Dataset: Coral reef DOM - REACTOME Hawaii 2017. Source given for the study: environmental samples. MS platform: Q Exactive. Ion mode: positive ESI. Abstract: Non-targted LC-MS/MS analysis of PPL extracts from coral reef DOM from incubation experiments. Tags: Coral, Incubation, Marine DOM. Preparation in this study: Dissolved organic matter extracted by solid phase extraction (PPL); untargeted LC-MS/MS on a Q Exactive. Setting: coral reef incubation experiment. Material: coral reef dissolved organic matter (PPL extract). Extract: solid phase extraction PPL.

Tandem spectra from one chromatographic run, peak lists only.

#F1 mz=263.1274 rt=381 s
mzs: [217.123,151.075,263.128,135.080,121.065,189.127,158.081,105.070,175.112,199.112,206.959,235.133,119.085,83.049,157.101,193.122,133.065,245.155,171.116,147.080,107.085,172.096,93.070,245.080,179.071,147.117,161.132,155.917]
intensities: [999,693,561,365,317,306,285,281,263,259,226,223,214,199,163,95,94,91,80,79,78,75,70,69,58,58,56,54]

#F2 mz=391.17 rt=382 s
mzs: [149.023,391.174,167.033,327.159,345.170,373.165,331.154,283.169,373.126]
intensities: [999,224,92,44,28,25,24,23,22]

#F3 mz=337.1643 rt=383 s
mzs: [337.163,319.154,301.143,273.148,245.153,159.117,173.097,291.159,145.101,277.143,231.139,245.117,227.107,319.119,205.123,259.132,157.102,203.107,137.059,171.117,159.081,107.086,227.143,149.097,255.139,319.188,139.076,217.085]
intensities: [999,465,340,293,216,205,132,120,119,116,114,113,112,109,102,101,101,98,98,96,95,95,93,90,89,89,89,88]

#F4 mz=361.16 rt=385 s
mzs: [129.018,185.081,361.164,157.013,343.155,111.007,139.003,315.159]
intensities: [999,512,207,73,43,36,33,30]

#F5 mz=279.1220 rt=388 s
mzs: [165.055,279.122,121.029,149.023,219.057,121.065,123.081,261.111,173.096,97.065,219.138,261.148,113.060,235.134,177.091]
intensities: [999,320,222,101,78,73,53,40,36,35,35,34,33,31,29]

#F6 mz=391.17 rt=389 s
mzs: [149.023,391.174,167.034,355.154,373.162,327.158,229.122,299.165]
intensities: [999,196,88,39,38,25,24,21]

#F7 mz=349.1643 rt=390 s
mzs: [349.163,331.153,133.065,285.149,303.158,313.143,289.143,187.112,331.190,313.178,257.155,157.101,197.133,201.128,267.137,121.101,97.064,271.131,145.101,131.086,175.112,173.096,183.117,123.081,213.129,147.117,163.076,105.070]
intensities: [999,468,278,225,202,175,169,169,91,90,89,86,86,85,84,81,76,75,75,70,68,67,66,66,64,64,63,63]

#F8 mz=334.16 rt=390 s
mzs: [96.081,334.158,251.083,316.156]
intensities: [999,665,230,26]

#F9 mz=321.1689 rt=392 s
mzs: [321.169,303.159,285.148,257.154,229.122,275.162,257.118,243.138,261.148,303.124,215.107,145.101,109.064,201.127,173.096,203.106,119.086,159.117,147.117,173.132,161.096,275.128,285.181,133.101,183.117,233.118,143.085,107.085]
intensities: [999,471,370,314,270,231,211,135,128,121,118,113,113,110,108,108,105,104,100,100,89,87,85,83,82,76,72,71]

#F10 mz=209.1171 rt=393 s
mzs: [83.049,209.117,109.065,149.096,151.075,111.044,167.107,135.080,191.107,163.112,84.960]
intensities: [999,474,200,58,58,58,51,38,34,31,22]

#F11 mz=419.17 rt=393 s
mzs: [401.156,355.192,401.201,373.165,383.146,355.154,81.070,157.100,140.940,244.111,189.091,107.085,134.825,148.176]
intensities: [999,880,847,812,811,753,611,575,574,558,542,512,505,478]

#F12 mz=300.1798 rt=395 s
mzs: [283.153,223.133,265.143,225.112,181.086,155.107,181.123,207.102,113.060,107.085,205.122,111.080,113.096,125.096,165.091,123.080,179.106,153.091,139.039,163.112,135.117,137.096,189.091]
intensities: [999,356,339,254,183,158,108,97,90,82,66,53,48,46,45,42,40,26,25,24,22,22,20]

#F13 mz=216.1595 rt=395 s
mzs: [184.133,84.081,121.101,102.092,139.112,138.127,156.139,149.097,207.144,97.101,93.070,86.060,166.123,111.117,161.096,142.935,98.885]
intensities: [999,458,416,324,284,144,80,71,62,59,47,47,46,45,44,43,33]

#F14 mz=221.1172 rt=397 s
mzs: [161.096,165.055,203.107,85.028,137.096,221.117,163.076,83.049,133.101,146.073,137.060,180.096]
intensities: [999,524,504,379,253,184,145,141,48,41,37,29]

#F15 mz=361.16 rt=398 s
mzs: [129.018,185.081,361.164,157.013,343.154,139.003,297.148,111.008,315.159]
intensities: [999,493,186,71,55,45,29,29,25]

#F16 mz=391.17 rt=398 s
mzs: [149.023,391.174,167.034,121.065,355.154,373.165,327.160,345.170,285.147]
intensities: [999,157,96,50,47,46,28,27,22]

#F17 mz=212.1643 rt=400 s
mzs: [212.164,166.159,149.133,93.070,81.070,83.086,194.118,107.086,159.117,167.143,95.085,111.080,97.064,184.169,79.054,121.101,135.116,149.059,114.091,177.127,194.154,121.064,125.096,109.101,133.101,97.101,100.075,123.116]
intensities: [999,902,743,359,333,277,231,213,187,164,149,123,120,116,110,106,102,86,85,79,78,43,39,39,37,37,36,35]

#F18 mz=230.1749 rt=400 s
mzs: [212.164,166.159,149.133,184.169,167.143,83.086,194.155,107.085,81.070,93.070,159.117,109.101,121.101,95.085,213.149,177.127,111.080,97.065]
intensities: [999,271,171,78,75,65,58,50,45,43,38,34,29,29,27,26,25,24]

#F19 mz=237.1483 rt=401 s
mzs: [237.148,159.117,181.086,219.138,177.127,163.075,121.065,177.091,135.080,137.060,139.075,109.065,93.070,99.044,131.085,149.096,119.085,107.085,133.101,191.143,121.101,173.133,163.112,95.049,153.091,135.117,161.096,201.127]
intensities: [999,232,121,95,76,65,50,49,46,45,36,33,31,29,29,28,25,25,25,24,23,23,22,21,20,19,12,11]

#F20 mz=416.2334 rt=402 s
mzs: [252.138,105.070,269.164,399.207,148.076,122.097,381.152]
intensities: [999,196,190,140,68,54,22]

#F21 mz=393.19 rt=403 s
mzs: [393.191,375.182,347.149,315.158,287.164,227.107,375.140,255.137,329.175,301.143,119.086,333.170,243.139,149.097,329.138,213.127,285.184,169.102,269.152,185.096,227.144,251.141,199.149,123.080,349.162,195.117,188.232,142.011]
intensities: [999,308,284,242,232,230,230,221,211,207,205,184,168,165,159,156,155,148,145,144,143,141,141,139,139,135,134,133]

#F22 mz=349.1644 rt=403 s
mzs: [349.163,331.155,303.158,285.148,257.153,331.189,317.097,271.131,243.139,313.143,215.106,159.117,313.179,183.117,121.065,289.144,107.086,157.102,187.112,185.132,225.127,171.117,83.050,271.096,317.136,173.133,119.086,213.128]
intensities: [999,358,348,274,221,212,205,200,125,112,106,100,98,95,94,93,90,88,87,87,85,82,81,80,79,77,76,72]

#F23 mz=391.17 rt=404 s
mzs: [149.023,391.173,167.034,373.163,313.142]
intensities: [999,190,87,43,24]

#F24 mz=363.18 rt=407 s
mzs: [363.181,345.169,317.175,327.159,285.148,299.163,281.152,215.107,129.018,257.154,299.129,149.024,303.157,303.123,145.101,83.049,225.128,317.141,197.132,259.135,345.134,213.125,133.101,227.143,169.101,123.081,119.086,229.159]
intensities: [999,622,311,288,252,252,152,121,115,113,102,102,99,98,98,94,94,84,83,80,80,80,79,76,72,72,71,71]

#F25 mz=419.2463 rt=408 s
mzs: [419.249,121.101,277.216,309.243,87.044,99.080,401.155,151.111,81.070,147.116,341.136,107.086,401.199,185.097,79.055,95.085,111.081,131.086,139.113,133.102,145.101,147.053,285.114,349.666,123.117]
intensities: [999,710,695,690,652,612,610,577,554,451,446,445,410,403,398,395,387,376,370,368,368,366,360,357,335]

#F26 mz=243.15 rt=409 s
mzs: [243.150,167.089,197.132,145.102,219.753,197.012,90.871,85.099]
intensities: [999,110,33,30,22,21,20,20]

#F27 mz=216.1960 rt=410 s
mzs: [163.148,181.159,83.086,97.101,107.086,81.070,121.101,198.185,95.086,111.080,97.065,84.081,93.070,125.096,102.091,135.117,109.101,123.117,216.196,139.112,79.054,100.076,114.091,111.117,199.169,85.065,86.060,85.101]
intensities: [999,545,463,408,306,286,238,223,205,189,177,173,170,163,133,110,105,83,81,75,64,60,56,51,48,47,26,25]

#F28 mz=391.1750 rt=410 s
mzs: [149.023,391.173,167.034,373.163,163.087]
intensities: [999,187,97,40,20]

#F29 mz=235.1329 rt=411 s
mzs: [203.107,235.133,123.044,95.049,175.075,189.128,193.086,119.086,189.091,151.075,217.086,157.102,133.102,179.107,111.044,161.096,161.132,135.044,147.081,95.085,192.138]
intensities: [999,902,331,196,129,73,56,53,51,51,48,31,31,29,29,28,28,25,25,23,22]

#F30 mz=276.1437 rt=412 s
mzs: [155.070,259.118,87.044,173.081,276.144,241.107]
intensities: [999,484,264,221,160,90]

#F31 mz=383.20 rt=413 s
mzs: [383.204,327.142,259.132,338.172,161.096,365.157,109.065,121.101,125.096,366.159,173.096,183.064,243.941]
intensities: [999,107,48,42,42,39,36,32,30,30,28,27,27]

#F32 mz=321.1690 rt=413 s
mzs: [321.170,303.159,285.150,257.153,133.102,261.150,215.143,243.138,275.164,123.081,147.117,187.112,159.118,107.086,217.123,157.102,199.112,91.054,183.117,131.086,303.124,161.096,95.086,215.107,145.102,177.091,173.133,143.086]
intensities: [999,429,296,217,208,193,181,178,129,128,122,120,118,105,105,102,99,95,95,95,94,93,92,90,89,86,85,84]

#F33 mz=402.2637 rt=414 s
mzs: [402.264,171.117,384.254,163.075,173.132,130.087,211.149,95.049,112.076,151.075,107.085,111.044,131.085,119.086,83.049,145.101,147.117,123.081,337.216,93.070,163.113,273.827,109.065,135.081,137.059,308.774,105.070,318.654]
intensities: [999,430,316,239,182,157,112,105,104,55,52,49,46,45,45,41,40,36,35,35,32,29,29,27,27,27,26,25]

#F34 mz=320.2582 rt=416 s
mzs: [320.259,91.054,228.196,220.134,302.147,310.009]
intensities: [999,373,243,9,8,8]

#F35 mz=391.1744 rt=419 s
mzs: [149.023,391.172,167.034,327.159,373.166,313.144,345.172]
intensities: [999,193,74,49,44,20,20]

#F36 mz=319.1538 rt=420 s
mzs: [319.153,301.144,255.138,241.123,259.132,129.018,213.128,199.112,273.148,227.143,283.133,185.081,259.096,239.143,81.070,301.177,237.127,301.112,209.133,181.102,257.153,273.183,171.117,143.086,135.080,195.117,143.034,211.110]
intensities: [999,959,607,492,431,316,307,281,272,214,212,208,199,163,137,125,102,86,84,84,79,79,79,73,66,66,65,64]

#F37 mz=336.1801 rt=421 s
mzs: [301.143,319.154,255.138,241.122,259.132,199.112,336.183,273.149,213.128,283.133,195.117,239.143,301.173,259.095,185.081,304.154,227.144,319.185,237.127,147.080,319.116,129.019,181.101,318.174,187.075,302.841,290.181,272.134]
intensities: [999,799,376,246,189,134,111,109,104,81,47,47,43,41,38,37,34,33,33,32,29,29,27,26,25,25,25,24]

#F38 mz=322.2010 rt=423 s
mzs: [322.201,304.190,121.065,124.076,220.133,185.081,115.075,286.180,304.158,138.091,129.018,192.138,178.122,305.139,133.101,258.155,87.044,208.134,147.116,238.143,276.193,276.164,98.060,112.992,287.128,175.111,222.151,93.070]
intensities: [999,259,138,74,63,45,45,43,26,25,25,24,20,19,18,17,16,15,15,14,13,12,12,12,12,12,11,11]

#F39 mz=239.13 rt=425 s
mzs: [194.118,149.060,121.064,179.107,161.096,95.085,89.060,137.096,105.070,121.101,133.101,193.122,179.087,147.081,221.118,109.101,214.015,179.072,118.991,147.117,103.896,79.055,149.097]
intensities: [999,133,81,53,52,41,40,38,37,35,35,33,30,29,28,26,25,23,22,22,22,21,21]

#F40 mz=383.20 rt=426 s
mzs: [383.203,327.141,133.101,107.086,213.126,109.065,163.111,179.143,81.070]
intensities: [999,55,46,36,31,31,27,27,26]

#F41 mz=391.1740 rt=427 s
mzs: [149.024,391.173,167.034,327.195,373.163,171.117,327.159]
intensities: [999,171,69,25,22,21,21]

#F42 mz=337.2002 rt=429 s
mzs: [235.133,337.200,151.075,97.029,207.139,305.174,189.128,319.154,129.055,217.122,175.112,319.189,161.096,291.159,301.142,277.143,259.133,171.118,119.086,121.065,107.085,231.138,191.143,173.133,159.117,123.081,273.148,203.107]
intensities: [999,978,350,341,175,148,124,119,87,86,85,79,49,48,46,43,41,36,36,35,34,34,34,34,33,32,32,29]

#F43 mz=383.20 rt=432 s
mzs: [383.204,267.119,119.086,365.201,149.096,135.117,327.141,95.085,109.100,270.979]
intensities: [999,32,32,31,28,27,27,27,24,23]

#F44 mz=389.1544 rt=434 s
mzs: [389.154,277.028,187.051,153.064,371.183,299.062,218.016,269.152,223.064,241.121,225.090]
intensities: [999,240,162,87,44,27,21,15,15,14,14]

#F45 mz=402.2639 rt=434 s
mzs: [171.117,384.253,402.265,163.076,173.133,337.216,130.086,211.148,112.076,151.075,366.242,145.101,253.159,143.086,95.049,157.101,147.117,93.070,131.086,319.206,197.132,175.149,137.059,121.065,209.133,105.070,225.164,195.116]
intensities: [999,966,818,513,500,247,211,198,197,160,152,139,128,124,107,101,99,93,92,53,50,48,47,46,44,41,40,40]

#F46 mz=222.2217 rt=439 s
mzs: [121.101,205.195,135.117,149.133,81.070,95.085,109.101,107.086,93.070,123.117,79.054,222.222,83.086]
intensities: [999,705,562,434,256,177,161,113,104,83,41,37,27]

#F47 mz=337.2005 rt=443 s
mzs: [337.201,235.133,151.076,97.028,189.128,207.138,319.187,319.154,175.112,159.117,305.174,291.159,171.116,185.133,161.096,273.147,245.154,107.086,257.154,173.097,193.122,259.132,189.091,259.168,234.185,277.142,145.102,301.143]
intensities: [999,885,370,298,186,147,94,79,64,62,61,61,59,55,53,53,52,52,50,50,49,49,48,48,46,45,45,43]

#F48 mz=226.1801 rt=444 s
mzs: [226.180,180.175,163.148,81.070,95.086,83.086,107.086,121.101,97.101,181.159,93.070,208.170,198.185,173.133,111.081,124.112,97.065,100.076,138.128,79.054,109.101,131.086,135.117,190.159,114.091,110.096,125.096,86.060]
intensities: [999,805,367,239,229,226,190,154,147,126,115,98,94,89,83,80,64,58,56,55,55,54,48,47,47,43,34,33]

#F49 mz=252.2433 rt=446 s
mzs: [252.243,125.107,207.186,83.086,170.165]
intensities: [999,170,38,23,17]

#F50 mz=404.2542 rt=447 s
mzs: [404.255,360.265,206.154,342.254,386.245,230.165,163.112,248.175,129.018,130.022,180.139,318.218,185.081,125.096]
intensities: [999,192,100,49,31,21,14,9,7,7,6,6,5,5]

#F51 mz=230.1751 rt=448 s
mzs: [198.149,135.117,153.128,152.144,107.086,170.154,163.112,97.065,180.138,93.070,81.070,121.101,95.085,145.101,79.054,111.117,181.123,111.081,109.101,83.086,114.091]
intensities: [999,314,201,168,71,65,62,56,52,49,38,34,33,31,26,26,24,23,22,21,20]
